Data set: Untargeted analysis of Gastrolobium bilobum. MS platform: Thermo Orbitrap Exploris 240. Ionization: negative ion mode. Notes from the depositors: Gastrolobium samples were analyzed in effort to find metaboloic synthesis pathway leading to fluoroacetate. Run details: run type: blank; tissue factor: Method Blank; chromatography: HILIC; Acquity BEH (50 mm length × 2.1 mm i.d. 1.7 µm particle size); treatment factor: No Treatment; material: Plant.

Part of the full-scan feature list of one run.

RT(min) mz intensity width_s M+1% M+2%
1.48 250.8843 3.0e4 1 - -
1.49 174.9560 4.3e4 2 - -
1.49 163.9857 4.3e4 2 - -
1.49 126.8810 1.5e5 12 - -
1.49 210.9836 3.6e4 3 - -
1.49 122.9756 3.6e4 1 - -
1.49 262.9761 5.1e4 7 - -
1.49 125.9000 3.1e4 1 - -
1.49 136.9098 1.4e5 21 - -
1.49 68.9958 9.2e4 2 - -
1.49 240.8553 5.2e4 2 - -
1.49 243.8995 3.3e4 2 - -
1.50 173.0042 5.6e4 11 - -
1.50 338.8412 5.4e4 4 - -
1.50 63.9926 4.1e4 3 - -
1.50 240.8709 3.9e4 2 - -
1.50 145.9308 4.3e4 2 - -
1.50 164.8406 4.1e4 2 - -
1.50 385.8322 3.9e4 1 - -
1.50 168.9810 2.8e4 1 - -
1.50 184.9844 4.6e4 4 - -
1.50 297.1531 4.4e4 5 - -
1.50 377.8127 3.7e4 1 - -
1.50 236.8305 2.9e4 1 - -
1.50 121.0394 2.7e4 1 - -
1.51 134.0347 5.3e4 2 - -
1.51 112.0152 5.2e4 9 - -
1.51 190.8884 3.6e4 1 - -
1.51 331.9326 6.8e4 1 - -
1.51 94.9807 5.0e4 1 - -
1.51 398.7946 5.5e4 2 - -
1.51 277.8766 4.8e4 2 - -
1.51 265.8773 4.2e4 2 - -
1.51 323.9004 3.5e4 2 - -
1.52 191.9322 6.5e4 9 - -
1.52 143.9521 4.4e4 3 - -
1.52 79.0176 3.5e4 2 - -
1.52 203.0737 3.2e4 2 - -
1.52 115.0036 3.1e4 1 - -
1.52 68.9958 9.3e4 1 - -
1.52 146.0347 4.6e4 2 - -
1.52 347.8322 4.0e4 1 - -
1.52 157.9314 4.6e4 2 - -
1.52 145.9236 2.7e4 1 - -
1.53 117.0193 4.3e4 2 - -
1.53 488.8077 4.0e4 1 - -
1.53 336.8911 3.3e4 2 - -
1.53 462.8049 3.6e4 1 - -
1.53 148.9188 3.9e4 4 - -
1.53 403.8781 3.4e4 4 - -
1.54 341.8354 1.8e5 19 - -
1.54 126.8810 1.5e5 6 - -
1.54 274.8903 6.4e4 15 - -
1.54 366.7831 4.7e4 1 - -
1.54 166.9937 4.5e4 2 - -
1.54 161.0456 3.6e4 1 - -
1.54 68.9958 9.8e4 2 - -
1.54 159.8693 5.4e4 5 - -
1.54 144.9918 3.9e4 2 - -
1.54 175.9419 4.6e4 2 - -
1.54 279.8568 3.3e4 1 - -
1.54 227.0602 7.7e4 7 - -
1.54 80.0016 4.7e4 1 - -
1.54 199.0068 3.7e4 1 - -
1.55 230.9983 4.6e4 3 - -
1.55 277.8766 4.3e4 2 - -
1.55 168.9810 3.9e4 3 - -
1.55 180.9731 5.0e4 2 - -
1.55 240.8709 4.4e4 3 - -
1.55 174.9561 6.1e4 2 - -
1.55 462.8046 4.4e4 2 - -
1.55 342.8367 4.0e4 4 - -
1.55 297.1532 3.9e4 2 - -
1.56 93.0206 1.5e5 3 - -
1.56 168.8755 4.8e4 10 - -
1.56 337.8434 7.5e4 10 - -
1.56 189.8537 4.6e4 1 - -
1.56 390.8702 3.9e4 1 - -
1.56 157.8720 1.8e5 12 - -
1.56 267.9528 5.2e4 4 - -
1.56 199.8503 4.6e4 3 - -
1.56 185.8454 4.6e4 2 - -
1.56 183.8483 6.6e4 11 - -
1.56 190.8425 6.4e4 8 - -
1.56 228.9880 5.8e4 1 - -
1.56 240.8555 4.6e4 2 - -
1.56 161.0456 2.9e4 1 - -
1.57 182.8966 1.6e5 23 - -
1.57 224.9087 6.9e4 2 - -
1.57 187.8554 5.6e4 4 - -
1.57 216.8538 3.8e4 1 - -
1.57 104.9539 3.7e4 2 - -
1.57 230.9983 3.3e4 1 - -
1.57 172.9579 5.6e4 2 - -
1.57 68.0016 1.3e5 2 - -
1.57 166.9938 4.4e4 4 - -
1.57 294.8308 5.4e4 1 - -
1.57 174.9264 4.9e4 1 - -
1.57 281.9502 4.8e4 3 - -
1.57 137.9867 4.6e4 7 - -
1.57 189.8536 4.4e4 2 - -
1.58 196.8770 4.8e4 1 - -
1.58 387.8425 4.4e4 2 - -
1.58 488.8071 2.8e4 1 - -
1.58 330.8071 5.4e4 4 - -
1.58 68.9958 9.7e4 1 - -
1.58 146.0347 6.4e4 3 - -
1.58 223.7983 5.5e4 7 - -
1.58 190.8884 4.1e4 4 - -
1.59 175.9417 5.3e4 2 - -
1.59 331.9326 5.2e4 2 - -
1.59 180.8130 3.5e4 1 - -
1.59 119.9077 3.3e4 1 - -
1.59 350.8685 2.7e4 1 - -
1.59 372.8081 6.0e4 4 - -
1.59 178.9039 5.0e4 6 - -
1.59 262.9761 4.8e4 4 - -
1.59 168.9894 5.5e4 5 - -
1.59 316.9089 3.6e4 3 - -
1.59 68.9957 1.1e5 1 - -
1.59 327.8591 6.6e4 2 - -
1.59 202.9289 6.1e4 8 - -
1.59 91.0122 4.5e4 2 - -
1.59 271.9215 4.0e4 2 - -
1.59 57.9757 3.6e4 2 - -
1.60 138.8601 2.2e5 8 - -
1.60 185.9474 8.6e4 6 - -
1.60 90.9954 6.1e4 2 - -
1.60 98.9392 4.4e4 2 - -
1.60 63.9926 4.3e4 1 - -
1.60 174.8649 8.6e4 19 - -
1.60 186.9342 7.8e4 6 - -
1.60 235.9536 6.8e4 4 - -
1.60 236.7590 6.2e4 6 - -
1.60 238.8703 5.3e4 1 - -
1.60 137.9867 4.4e4 1 - -
1.60 238.8584 5.6e4 14 - -
1.60 217.8654 4.7e4 1 - -
1.60 237.8712 4.1e4 2 - -
1.60 328.9038 4.0e4 2 - -
1.60 223.9006 3.5e4 1 - -
1.60 145.9308 3.4e4 2 - -
1.61 248.9219 1.1e5 8 - -
1.61 191.9322 4.8e4 3 - -
1.61 232.7639 1.9e5 7 - -
1.61 234.7615 1.4e5 6 - -
1.61 96.9697 4.6e4 2 - -
1.61 199.8507 4.3e4 3 - -
1.61 160.8387 6.2e4 2 - -
1.61 403.8783 6.0e4 6 - -
1.61 125.9000 5.1e4 1 - -
1.62 325.8623 1.4e5 12 - -
1.62 378.8104 5.1e4 2 - -
1.62 94.9250 5.0e4 1 - -
1.62 115.9208 5.0e4 3 - -
1.62 129.9364 1.5e5 12 - -
1.62 472.8337 8.7e4 7 - -
1.62 216.8538 6.8e4 3 - -
1.62 410.8645 4.6e4 2 - -
1.62 57.9757 3.9e4 1 - -
1.62 168.9810 3.9e4 3 - -
1.62 148.9187 3.5e4 1 - -
1.62 233.9365 2.2e5 10 - -
1.62 117.0193 6.1e4 2 - -
1.62 462.8047 5.4e4 2 - -
1.62 161.0456 4.7e4 1 - -
1.62 159.8694 4.0e4 2 - -
1.62 417.8544 3.4e4 1 - -
1.62 260.9163 6.3e4 10 - -
1.62 176.8260 5.8e4 6 - -
1.62 269.8448 4.8e4 1 - -
1.63 236.9529 7.3e4 4 - -
1.63 338.8592 5.3e4 2 - -
1.63 189.9403 4.9e4 3 - -
1.63 174.9262 3.4e4 1 - -
1.63 223.9086 1.3e5 16 - -
1.63 203.9368 6.5e4 5 - -
1.63 142.9290 5.9e4 2 - -
1.63 318.9799 1.0e5 4 - -
1.63 172.9579 6.8e4 4 - -
1.63 240.8709 6.4e4 3 - -
1.63 88.0040 6.1e4 9 - -
1.63 63.9926 4.3e4 2 - -
1.63 386.8568 3.6e4 1 - -
1.63 188.9417 1.4e5 7 - -
1.63 267.9529 5.1e4 3 - -
1.63 223.7980 5.1e4 1 - -
1.63 394.8178 4.4e4 1 - -
1.63 398.7944 4.2e4 2 - -
1.64 184.9928 4.1e4 2 - -
1.64 241.0190 1.2e5 1 - -
1.64 163.0028 6.9e4 1 - -
1.64 157.9314 6.0e4 6 - -
1.64 174.8287 1.5e5 6 - -
1.64 144.9918 6.0e4 3 - -
1.64 196.9020 5.0e4 2 - -
1.64 249.9423 9.1e4 6 - -
1.64 316.9480 4.4e4 1 - -
1.64 190.8886 3.3e4 1 - -
1.65 230.7662 1.2e5 5 - -
